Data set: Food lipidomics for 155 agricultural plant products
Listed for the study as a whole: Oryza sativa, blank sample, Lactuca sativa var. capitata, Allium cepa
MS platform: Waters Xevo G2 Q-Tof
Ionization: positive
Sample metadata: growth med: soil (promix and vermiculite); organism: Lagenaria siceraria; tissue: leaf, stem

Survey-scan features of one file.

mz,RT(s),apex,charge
690.5091,359,1.2e3,-
712.4812,359,1.1e3,-
862.6521,359,9.5e2,-
716.5104,359,4.3e2,-
427.3766,359,3.7e2,-
391.2818,361,1.5e3,-
448.8382,361,6.1e2,2
796.6400,361,5.9e2,-
183.1487,361,4.4e2,-
796.6591,363,1.0e3,-
714.5008,363,9.6e2,-
783.5517,363,5.9e2,-
597.4686,363,4.6e2,-
870.5794,365,1.4e3,-
363.2692,365,1.3e3,-
765.6429,365,1.0e3,-
1028.7764,365,9.6e2,-
853.6855,365,6.0e2,-
671.4611,365,4.9e2,-
844.6033,365,4.8e2,-
871.2847,367,1.4e3,-
648.5968,367,9.2e2,-
846.6967,367,7.3e2,-
714.4894,369,1.2e3,-
1056.8081,369,9.4e2,-
1458.9529,369,6.4e2,-
909.5134,369,3.2e2,-
797.6558,371,1.5e3,-
712.4894,371,1.3e3,-
690.4975,371,1.1e3,1
760.6886,371,7.7e2,-
874.4535,371,5.9e2,-
689.5115,371,4.5e2,-
874.0746,371,3.5e2,-
507.4718,373,1.4e3,1
1051.8094,373,9.5e2,-
839.6545,373,5.8e2,-
882.7059,373,5.0e2,-
716.5216,373,4.8e2,-
114.0957,373,4.5e2,-
711.4777,373,4.5e2,-
524.5038,373,3.3e2,-
901.7495,375,1.2e3,-
714.5117,375,7.6e2,-
908.5311,375,5.2e2,-
873.4283,375,4.5e2,-
507.4778,377,1.5e3,1
461.3762,377,6.1e2,-
575.5068,377,3.5e2,-
391.2858,378,1.3e3,-
693.6081,378,7.5e2,-
955.7706,378,6.4e2,-
907.5249,378,5.4e2,-
871.3319,378,5.1e2,-
861.7224,378,5.1e2,-
683.5946,378,4.7e2,-
758.5220,378,3.6e2,-
620.5749,379,1.4e3,-
886.7482,379,7.4e2,-
871.3788,379,6.2e2,-
427.3827,379,4.6e2,-
425.8045,379,4.6e2,-
129.1049,379,3.8e2,-
710.4730,380,9.6e2,-
684.6537,380,5.1e2,-
863.6778,380,4.1e2,-
786.6071,381,6.6e2,-
668.6276,381,4.6e2,-
177.1610,381,4.4e2,-
691.5028,381,3.8e2,-
690.5091,381,1.4e3,-
714.5038,381,9.9e2,-
1443.9594,381,6.7e2,1
781.5501,381,3.8e2,-
611.4949,381,3.8e2,-
156.1370,381,3.2e2,-
716.5271,382,5.8e2,-
568.4128,382,5.8e2,-
1465.9173,382,3.8e2,-
630.6021,383,1.4e3,-
695.4712,383,4.6e2,-
783.6472,385,1.1e3,-
780.5614,385,9.6e2,-
556.4459,385,8.1e2,-
832.2440,385,6.7e2,-
872.6938,385,6.4e2,-
908.7220,385,3.2e2,-
1056.8107,386,9.2e2,-
699.5922,386,5.8e2,-
839.6600,386,5.0e2,-
780.5305,386,4.7e2,-
693.4511,386,4.1e2,-
171.1544,386,3.8e2,-
722.6634,387,9.3e2,-
910.7256,387,9.3e2,1
737.6997,387,5.9e2,-
735.6542,387,5.8e2,-
884.7059,387,3.5e2,-
786.5933,388,6.7e2,-
847.7264,388,5.8e2,-
